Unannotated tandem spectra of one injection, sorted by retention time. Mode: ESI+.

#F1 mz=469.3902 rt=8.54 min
95.0845:57;177.1166:81;270.2387:59;295.8434:79;347.2125:65;393.4298:61;419.6716:69;431.3611:83;446.2700:63;466.3736:77;466.5333:999;467.2597:100;467.3235:173;467.5293:410

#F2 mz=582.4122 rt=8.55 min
81.0304:110;115.1118:162;117.0906:153;133.0816:131;173.1495:86;218.1483:108;231.2061:79;279.2934:77;383.2690:77;558.0123:104;579.3312:101;579.9152:81;580.4813:131;582.4050:999

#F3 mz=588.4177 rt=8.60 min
133.0878:209;135.1179:96;173.1554:133;203.1273:113;227.2004:999;253.1110:110;310.3081:96;365.2345:102;455.9878:113;558.0301:207;585.3995:241;586.0487:164;586.4247:147;586.4678:99

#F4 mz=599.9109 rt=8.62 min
88.0486:49;134.1434:79;151.1494:56;227.1999:999;228.2085:66;229.2072:54;231.1525:62;255.2376:196;258.1494:70;283.1951:56;478.3370:59;481.3546:52;482.3994:56;525.4092:65

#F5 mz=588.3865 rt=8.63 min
133.0822:70;157.1307:73;175.1333:106;183.1696:69;227.2011:999;228.2029:194;311.3065:95;559.0123:87;577.4421:106;585.4140:85;585.9133:269;586.0558:171;586.4185:268;588.3807:653

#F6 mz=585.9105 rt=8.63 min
87.0427:124;116.0689:120;133.0850:98;199.1664:98;227.1995:999;228.2054:132;255.2297:130;267.1714:80;276.1944:90;350.2903:86;558.0176:116;582.9102:317;583.2683:84;585.9083:233

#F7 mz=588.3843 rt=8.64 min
87.0445:64;183.1764:63;199.1707:79;227.2018:819;228.2019:197;283.2698:79;558.0175:114;574.7604:68;585.9149:149;586.0566:90;586.3842:125;586.6260:58;586.8325:63;588.3870:999

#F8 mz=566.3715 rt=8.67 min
133.0839:105;227.1976:453;228.2037:65;229.2109:72;277.1867:79;282.2798:271;283.2671:144;284.2622:72;310.3128:249;311.2986:111;519.3135:66;563.3777:114;564.3956:72;566.3703:999

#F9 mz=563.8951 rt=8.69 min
227.1985:999;228.1991:230;247.2403:165;282.2808:629;309.3219:355;310.3096:674;421.2697:205;515.3224:185;555.2388:165;561.3287:544;561.4137:405;561.4941:215;562.3248:674;563.8924:395

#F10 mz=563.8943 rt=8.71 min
89.0572:261;189.1317:182;227.2020:684;275.8851:241;281.3010:192;282.2783:389;283.2719:413;291.2272:231;301.2042:276;310.3116:576;311.2748:231;515.3228:197;561.3320:999;562.3265:664

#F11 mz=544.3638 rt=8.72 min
117.0933:87;133.0891:94;157.1006:85;186.1251:130;221.1982:80;227.1995:476;253.2213:92;270.3011:73;314.1414:82;374.0606:71;419.2617:78;505.3344:75;524.8396:80;544.3632:999

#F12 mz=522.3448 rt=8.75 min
98.9875:619;132.1054:300;166.1131:300;181.1207:320;190.9022:300;206.1620:300;227.1948:280;283.2638:400;382.3058:330;505.8162:340;519.2880:320;520.5386:680;520.5718:410;522.3509:999

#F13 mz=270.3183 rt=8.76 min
85.0996:832;125.1294:555;135.1155:999

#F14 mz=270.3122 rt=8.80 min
85.1033:36;117.0645:44;163.1459:31;226.2522:47;230.1441:49;251.1928:33;254.1782:39;270.3148:999

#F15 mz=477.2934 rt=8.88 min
98.9839:999;125.1323:67;137.0068:131;147.1195:104;255.0482:77;309.1165:117;365.1637:117;366.1726:77;421.2294:87;422.2340:87;435.3628:117;474.2734:77;475.2823:144;477.2969:82

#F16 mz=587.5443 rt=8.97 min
101.0980:51;175.1413:49;279.2928:63;286.9380:53;311.2997:78;359.1425:44;472.2643:54;475.4632:53;558.0183:94;584.3864:49;584.9209:75;585.3656:44;585.4742:49;587.5530:999

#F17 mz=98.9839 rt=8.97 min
98.0711:191;98.9839:999;99.0564:110;99.2641:48

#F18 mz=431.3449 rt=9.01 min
98.9853:999;116.9940:131;119.0859:53;164.0812:89;165.0554:85;165.0933:104;167.0688:98;203.1051:63;207.1024:131;221.1144:78;415.2533:72;429.2443:72;429.2850:265;429.3743:176

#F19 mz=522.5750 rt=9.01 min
150.0518:392;192.8989:642;225.0443:410;253.1233:535;270.3131:981;278.2844:838;281.0531:606;295.3140:517;328.3019:553;386.3072:571;445.0721:482;485.3561:535;520.5236:999;520.5710:571

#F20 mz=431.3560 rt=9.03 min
98.9853:999;116.9920:155;133.0628:100;163.1211:132;164.0758:112;165.0934:175;167.0667:226;194.0936:109;301.1513:106;429.2436:166;429.2807:269;429.3272:192;429.3715:186;431.3573:684

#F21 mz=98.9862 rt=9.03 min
87.0038:60;98.9838:999

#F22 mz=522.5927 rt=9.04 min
115.0748:23;179.0749:29;190.9017:67;203.1288:19;223.0543:25;227.2046:34;270.2755:22;283.2521:32;346.1604:20;489.3595:19;520.4440:32;520.5496:28;520.6011:48;522.5980:999

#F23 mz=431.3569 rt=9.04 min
98.9843:999;165.0901:218;167.0671:347;173.1010:64;177.0895:69;189.1219:60;203.1036:66;267.1691:69;271.1585:62;428.3878:62;429.2774:165;429.3403:92;429.3712:143;431.3569:338

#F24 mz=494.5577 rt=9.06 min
87.0418:58;98.9835:999;116.9940:71;123.1174:85;185.1136:54;187.0403:60;229.0458:54;255.2337:71;304.2659:52;365.0731:79;435.3699:114;475.3944:62;492.5049:81;492.5467:58

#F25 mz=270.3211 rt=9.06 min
85.0814:509;85.0968:411;115.0649:509;139.1112:568;140.9208:999;145.1003:646;171.0815:548;189.1081:529;200.2385:509;251.1789:470

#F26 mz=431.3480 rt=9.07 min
98.9844:999;116.9912:86;151.0785:72;165.0916:313;167.0721:191;189.0961:120;190.8949:72;199.1123:76;217.2017:74;267.1700:110;339.2640:79;429.2776:303;429.3850:170;431.3527:289

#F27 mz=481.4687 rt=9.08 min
87.0443:198;100.9856:224;200.1763:267;226.2159:448;241.1968:319;243.2445:388;255.2556:224;265.2900:233;281.2982:233;282.2781:999;292.2098:233;412.1244:267;425.2119:224;479.3214:224

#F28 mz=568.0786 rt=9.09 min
117.0883:58;281.2951:189;282.2788:999;283.2830:344;284.2884:59;299.3064:225;300.3114:66;309.3250:258;310.3085:931;311.3127:193;327.3362:178;328.3452:88;565.5673:978;566.5711:495

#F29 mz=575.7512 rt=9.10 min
81.0334:258;117.0899:999;149.1521:129;175.1310:588;176.1375:129;186.1275:324;214.7634:177;232.9581:135;233.1752:324;233.8289:159;244.1833:135;279.8742:165;311.2957:150;350.2755:168

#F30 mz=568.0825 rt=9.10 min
117.0915:80;281.2950:160;282.2790:811;283.2831:146;284.2872:59;299.3037:149;300.3123:66;309.3271:130;310.3113:999;311.3144:213;327.3347:153;328.3388:103;565.5668:786;566.5677:395

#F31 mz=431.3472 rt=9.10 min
83.0864:54;98.9838:999;116.9947:59;137.0594:70;151.0780:40;165.0905:71;167.0701:40;181.0826:45;193.0649:40;193.0814:56;429.2847:43;429.3159:74;429.3747:102;431.3485:413

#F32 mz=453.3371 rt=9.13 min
98.9841:187;116.9952:97;133.0777:100;157.0917:81;159.1426:78;187.0365:999;188.0412:94;205.0444:75;212.2390:84;254.2500:75;367.2925:69;371.0600:53;393.1893:116;451.0156:66

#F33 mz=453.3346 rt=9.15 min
86.0607:62;98.9842:123;187.0365:999;188.0387:55;190.0435:67;199.1362:99;207.1434:55;233.1531:62;331.7536:62;332.0942:60;381.3215:55;450.4979:65;451.3228:65;453.3311:819

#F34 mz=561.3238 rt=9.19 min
117.0920:106;124.0899:272;281.2960:161;282.2782:973;299.3046:132;309.3275:204;310.3105:999;327.3340:129;488.4250:74;558.3723:233;559.3776:704;559.4214:158;559.5076:159;561.3242:578

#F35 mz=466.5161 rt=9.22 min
83.0863:675;98.9838:594;113.0773:837;133.0849:729;140.9582:972;225.0480:621;233.2250:513;239.1507:999;348.2037:540;406.3347:513;450.3419:567;451.2103:999;453.3779:729;464.2347:702

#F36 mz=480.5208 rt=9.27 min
87.0488:690;98.9772:563;118.9998:418;175.1697:454;177.1164:618;194.9962:454;227.2092:581;228.2314:999;255.2229:527;256.2582:491;272.2953:654;278.9136:654;298.9896:581;478.4162:600

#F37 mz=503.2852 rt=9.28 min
167.0677:80;205.1093:83;219.0229:86;261.1138:70;279.7817:70;280.2589:67;312.3022:123;457.2697:113;493.1380:104;500.4551:120;500.4914:70;500.5278:74;501.2693:77;503.2804:999

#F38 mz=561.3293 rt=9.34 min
87.0439:100;124.0880:188;222.0498:65;282.2833:113;283.2838:59;309.3322:88;310.3100:496;327.3454:67;428.3394:61;458.2768:61;542.2510:59;559.3810:999;559.5223:110;561.3273:645

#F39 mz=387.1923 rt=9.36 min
110.1017:263;135.1156:421;207.0343:276;283.0913:237;287.1134:329;327.7360:368;331.1029:329;341.1899:526;371.2239:368;385.2523:999

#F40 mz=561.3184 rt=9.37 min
87.0435:120;124.0873:305;281.2962:123;282.2780:443;299.3049:153;309.3156:143;310.3108:456;387.7928:78;488.3990:85;515.3156:163;559.3799:999;559.4500:190;559.5428:155;561.3181:859

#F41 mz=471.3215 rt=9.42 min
153.0705:591;181.1527:591;211.2066:591;229.0437:489;284.2507:795;304.8253:469;423.3377:652;426.2775:387;457.3945:510;467.8282:448;468.2400:448;468.3159:367;468.5339:999;469.5557:550

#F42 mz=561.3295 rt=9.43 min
124.0850:147;158.9658:73;223.0970:73;231.1436:61;282.2760:372;310.3080:193;311.2866:83;420.1339:81;515.3182:125;559.3831:970;559.4305:86;559.4873:83;559.5309:95;561.3237:999

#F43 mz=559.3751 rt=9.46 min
87.0457:86;104.8845:97;125.0686:86;125.0909:123;148.1212:97;171.0641:83;294.2777:86;302.9785:83;538.5220:200;556.3801:97;556.5302:265;557.3652:168;557.5286:140;559.3809:999

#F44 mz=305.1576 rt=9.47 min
117.9613:62;140.0785:68;189.1035:53;202.1596:39;212.2356:60;303.1073:109;303.1436:83;305.1575:999

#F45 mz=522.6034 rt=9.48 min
113.1186:21;133.0914:26;190.9019:48;227.1972:25;270.3159:40;479.3219:24;480.5094:102;481.5059:45;481.5487:24;483.5726:22;505.4057:39;519.3392:23;520.5242:30;522.5970:999

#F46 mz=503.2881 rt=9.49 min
121.0539:113;142.1620:73;149.1304:76;261.1517:116;277.0529:96;375.3570:73;457.2695:90;457.2994:149;467.4604:96;500.3747:93;500.5076:73;501.3001:66;501.3404:173;503.2828:999

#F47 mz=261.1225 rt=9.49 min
176.0133:899;190.9959:999;242.0738:933

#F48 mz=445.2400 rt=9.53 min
90.9747:99;117.0939:99;177.0931:89;205.1028:72;327.1696:102;357.2079:116;359.0272:65;371.2198:112;399.2313:327;400.2395:68;427.1986:72;443.2892:549;443.3357:593;445.2440:999

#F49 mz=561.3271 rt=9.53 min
124.0873:201;282.2824:145;283.2583:74;284.2921:66;290.8303:66;309.3202:82;310.3175:88;411.2775:72;457.2710:90;515.3132:98;559.1121:66;559.3824:999;559.5225:98;561.3292:949

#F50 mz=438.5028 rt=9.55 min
87.0451:27;98.9840:999;99.1177:52;116.9948:91;185.8899:27;203.1261:40;243.2227:27;268.1746:36;303.2241:29;349.1798:33;404.9651:26;421.3527:34;436.1996:30;438.5029:437

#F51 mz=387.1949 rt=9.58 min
88.0385:61;131.0737:74;133.0955:59;323.1733:44;330.3398:64;338.3332:64;341.2005:223;369.2132:52;371.2271:44;385.2531:258;385.2981:115;385.3418:52;387.1990:999

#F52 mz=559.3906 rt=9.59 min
124.0831:170;203.1203:100;255.1022:100;402.2180:111;406.2234:155;415.2309:166;514.3904:122;539.2488:100;556.3813:96;556.4478:96;556.5488:122;557.1144:111;557.3593:211;559.3849:999

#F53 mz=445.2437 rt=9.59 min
117.0694:46;149.1337:55;177.1156:52;223.0627:55;224.0757:45;305.1543:39;317.2156:52;353.2348:46;355.1979:41;357.1887:36;399.2281:55;443.3018:201;443.3261:228;445.2423:999

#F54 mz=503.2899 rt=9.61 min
125.0860:89;250.1709:83;263.1990:70;379.3643:54;431.4060:99;443.3169:70;443.3563:61;457.2644:227;501.3398:150;503.2844:999

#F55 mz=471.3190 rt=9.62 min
80.9491:70;113.1328:50;139.1108:50;145.0948:109;225.1813:80;240.1631:72;249.8524:52;311.3087:50;416.1162:47;428.2869:52;468.3561:50;468.5423:92;469.3095:139;471.3256:999

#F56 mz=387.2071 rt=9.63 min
109.0634:272;133.0869:224;163.1456:163;285.1112:177;313.0637:156;339.3451:143;341.1889:999;368.2597:183;371.2320:109;385.2557:625;385.3789:217

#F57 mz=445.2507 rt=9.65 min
89.0640:153;105.0675:165;132.0664:178;191.1468:147;211.9980:263;225.1060:141;249.0536:172;273.1685:135;344.7052:141;399.2501:159;400.2378:165;443.2542:221;443.3058:625;443.3325:999

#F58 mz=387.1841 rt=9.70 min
97.0974:589;117.0866:615;149.1373:743;150.9601:461;237.1365:666;341.1944:897;354.2633:461;368.3977:999;384.2832:564;385.1865:435;385.2448:769

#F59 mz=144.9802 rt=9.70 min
121.9658:999;122.9646:68;131.9623:164;144.9795:142

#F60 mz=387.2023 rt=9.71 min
138.0537:57;193.1172:44;203.1704:40;210.1904:75;326.8127:42;341.2035:42;347.2563:59;368.4011:57;371.2206:121;385.2339:83;387.1982:999

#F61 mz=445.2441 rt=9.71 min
89.0621:44;125.0189:39;237.2184:43;399.2072:32;399.2394:116;403.1868:79;409.1884:38;443.2063:41;443.2944:70;443.3363:149;445.2411:999

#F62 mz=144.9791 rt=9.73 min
118.0677:49;121.9657:999;131.9632:273;144.9810:325

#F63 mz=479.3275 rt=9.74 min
89.0591:315;98.9829:999;116.9922:236;117.0733:212;124.9343:378;228.2324:637;256.2729:197;257.2637:315;309.1305:212;311.1368:212;363.2065:157;474.1643:228;476.4255:181;477.4379:157

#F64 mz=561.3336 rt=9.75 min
109.1026:62;124.0871:102;228.1996:42;241.8159:47;250.1643:54;258.1083:48;478.1856:42;515.3214:64;516.3237:81;518.9789:47;558.3026:43;558.3793:43;559.3787:999;559.5128:71

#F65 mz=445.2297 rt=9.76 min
141.1608:110;165.0854:156;167.0700:101;212.1080:165;247.1347:101;249.1049:156;327.2030:156;337.4169:138;341.1929:110;342.1970:101;359.0367:138;399.2325:266;443.3020:999;443.3284:798

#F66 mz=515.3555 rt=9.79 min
137.1327:92;171.0857:68;172.1094:92;194.8827:116;340.3055:99;345.9741:71;440.2743:68;470.3084:75;471.3083:65;492.2039:75;498.3393:105;512.4281:95;513.3108:163;515.3494:999

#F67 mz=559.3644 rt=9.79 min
87.0467:494;155.1749:280;219.1237:303;221.1337:449;241.0186:359;279.2256:292;378.8242:370;449.1867:494;457.2808:393;540.5239:572;556.3626:561;556.4104:449;557.3436:348;557.3782:999

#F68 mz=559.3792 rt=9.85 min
87.0420:215;124.0881:266;265.2120:77;284.9996:64;394.3042:81;457.2820:124;459.2769:64;469.3063:64;514.3724:84;515.3272:101;556.4273:67;557.3339:124;557.3720:101;559.3828:999

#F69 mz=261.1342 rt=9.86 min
90.9762:72;107.9635:55;136.0881:64;245.0636:52;258.8897:64;261.1305:999

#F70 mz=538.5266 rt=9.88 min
117.0720:25;183.1245:25;187.1492:27;217.1245:25;229.2105:26;247.1524:25;264.2692:81;282.2828:138;284.2934:155;285.3007:62;341.3729:29;495.7611:27;520.5049:168;536.5790:999

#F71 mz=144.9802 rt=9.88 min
121.9659:999;122.9672:47;131.9622:268;144.9818:265

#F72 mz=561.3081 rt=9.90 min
81.0694:41;111.1138:46;125.0712:43;308.0959:43;311.2878:51;327.3450:45;330.8436:55;331.3171:43;349.3103:58;479.3187:48;515.3055:93;559.3053:74;559.3813:999;559.5137:147

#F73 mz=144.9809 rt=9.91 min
121.9648:999;131.9615:260;132.9651:59;144.9808:451

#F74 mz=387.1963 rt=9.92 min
133.0855:46;283.1386:51;341.1946:46;371.1572:69;385.2562:293;385.3060:115;387.1992:999

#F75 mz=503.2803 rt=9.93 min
233.1756:68;238.1377:65;262.3189:65;264.2757:97;315.1927:80;341.1937:65;399.2327:75;421.1870:87;437.2002:68;443.2941:70;500.4858:77;501.3063:162;501.4390:72;503.2814:999

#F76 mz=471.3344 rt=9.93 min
135.1185:87;177.1118:64;348.9330:87;367.3258:67;371.2327:103;415.2805:61;419.2675:98;424.3405:84;425.2833:67;468.2848:67;468.4984:70;468.5379:128;468.5744:70;471.3322:999

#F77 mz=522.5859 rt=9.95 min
146.0836:315;173.1348:500;255.0758:289;270.2846:434;270.3163:999;354.8907:302;459.8080:512;469.1686:381;480.2466:250;480.3448:460;519.2642:289;520.3326:315;520.5374:289;520.5990:789

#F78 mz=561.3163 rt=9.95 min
89.1235:47;113.1342:53;124.0863:61;128.0686:56;285.1310:47;310.3104:139;341.2553:56;396.9957:51;458.2894:51;479.3338:53;515.3273:53;541.4067:50;559.3830:999;561.3229:824

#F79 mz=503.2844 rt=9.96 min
106.9680:61;173.0833:57;291.2095:76;365.2416:59;437.2317:59;438.3740:39;457.2787:124;459.2099:61;501.3025:39;501.3374:41;501.3955:109;503.2807:999

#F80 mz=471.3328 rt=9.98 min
137.0114:73;142.1581:78;151.0185:65;312.1121:53;353.1497:78;447.2740:50;453.3362:73;456.7207:218;471.3299:999

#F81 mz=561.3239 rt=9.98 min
124.0868:51;310.3095:53;339.1469:79;361.3236:63;433.0000:47;457.2444:89;515.3294:101;516.3224:47;538.3295:65;558.5304:49;559.1321:61;559.3787:821;559.5295:223;561.3281:999

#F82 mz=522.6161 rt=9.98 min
95.0893:264;98.9824:225;186.1265:235;270.3152:235;305.2911:215;403.2516:235;405.2207:166;432.2426:284;435.4519:323;471.4842:196;479.3357:999;491.9853:362;503.0238:206;520.5789:343

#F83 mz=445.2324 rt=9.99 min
123.0469:291;154.0583:282;175.1301:272;189.0831:209;217.1898:191;311.1960:227;341.1976:336;357.1868:200;387.1907:227;399.2293:372;400.2439:209;415.2657:236;443.3185:999;443.3726:236

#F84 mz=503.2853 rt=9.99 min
140.0667:83;204.0484:83;207.1322:62;241.0155:166;382.1900:68;415.2261:62;437.2468:74;457.2678:219;458.2806:77;459.2767:71;498.7607:59;501.2833:59;501.3480:99;503.2821:999

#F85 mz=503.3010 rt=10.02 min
82.9425:591;141.0495:876;303.8399:448;353.2304:693;365.2018:469;399.2304:775;401.2430:489;445.3110:530;457.2194:509;457.2848:876;458.2767:999;501.2892:632;501.3801:591;501.4275:448

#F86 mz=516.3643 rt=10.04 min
220.1212:642;225.0450:571;329.1821:428;394.2413:714;469.3152:999;471.3135:833;480.3179:904;510.8583:381;514.5154:452

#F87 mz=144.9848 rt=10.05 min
119.9655:28;121.9648:999;122.9688:41;123.9694:20;131.9625:228;144.9838:432

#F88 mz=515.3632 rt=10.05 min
133.0822:338;256.2624:294;446.0141:382;454.9685:470;471.2897:338;474.1222:308;512.4648:323;512.5136:617;513.1560:308;513.2708:470;513.3352:999;513.3798:529;513.5181:691;513.5694:250

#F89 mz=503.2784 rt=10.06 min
88.0470:97;194.0291:48;276.7458:63;319.1900:63;331.1698:63;363.0711:77;399.2422:63;435.3158:68;457.2837:100;458.2874:80;496.0826:83;500.3711:117;501.4983:57;503.2828:999

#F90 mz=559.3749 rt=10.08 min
87.0440:151;146.0768:52;200.2070:47;203.1288:50;226.1523:62;251.1453:58;299.1432:49;410.9715:56;515.3101:52;535.9219:54;556.3712:129;556.4544:103;557.3437:56;559.3808:999

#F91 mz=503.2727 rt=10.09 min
90.9766:318;166.0390:545;168.0736:379;207.1735:348;241.1048:439;305.3035:348;335.9494:303;343.1648:303;410.2012:454;432.9995:333;457.2785:999;500.9845:939;501.3534:454;501.3947:318

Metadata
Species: Homo sapiens
MS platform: maXis
Study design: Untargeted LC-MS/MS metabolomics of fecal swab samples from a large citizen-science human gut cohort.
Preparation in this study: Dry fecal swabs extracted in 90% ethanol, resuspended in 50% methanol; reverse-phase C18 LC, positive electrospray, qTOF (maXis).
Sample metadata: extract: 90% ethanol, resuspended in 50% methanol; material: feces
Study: AmericanGut3K dataset
